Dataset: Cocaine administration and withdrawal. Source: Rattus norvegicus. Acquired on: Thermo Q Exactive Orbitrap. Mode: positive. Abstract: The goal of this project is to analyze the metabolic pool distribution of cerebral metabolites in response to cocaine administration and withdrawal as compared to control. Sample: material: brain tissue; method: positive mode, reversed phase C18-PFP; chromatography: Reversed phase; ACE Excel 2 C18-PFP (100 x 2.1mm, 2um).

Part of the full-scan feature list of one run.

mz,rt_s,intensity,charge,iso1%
774.7,38,4.9e4,-,-
283.1,38,4.8e4,-,-
554.4,38,4.7e4,-,-
320.8,38,4.3e4,-,-
799.6,38,3.9e4,-,-
764.7,38,3.8e4,-,-
755.1,38,3.8e4,-,-
931.2,38,3.7e4,-,-
873.9,38,3.7e4,-,-
754.1,38,3.4e4,-,-
862.1,38,3.2e4,-,-
215.1,39,1.3e5,-,-
985.9,39,9.2e4,-,-
924.1,39,8.9e4,-,-
933.1,39,7.4e4,-,-
894.3,39,7.2e4,1,64
741.8,39,7.1e4,-,-
951.6,39,7.1e4,-,-
922.0,39,6.5e4,-,-
433.7,39,6.4e4,-,-
992.7,39,6.2e4,-,-
523.8,39,6.0e4,-,-
958.3,39,5.7e4,1,70
984.6,39,5.4e4,-,-
972.5,39,4.8e4,-,-
832.0,39,4.7e4,-,-
989.3,39,4.6e4,-,-
781.5,39,3.9e4,-,-
576.8,39,3.7e4,-,-
788.4,39,3.4e4,-,-
899.9,39,3.2e4,-,-
941.6,39,3.2e4,-,-
986.4,39,6.5e4,-,-
431.1,39,4.2e4,-,-
786.5,39,4.1e4,-,-
736.4,39,3.9e4,-,-
270.0,40,1.3e5,-,-
272.9,40,8.9e4,-,-
306.1,40,7.5e4,-,-
313.0,40,6.6e4,-,-
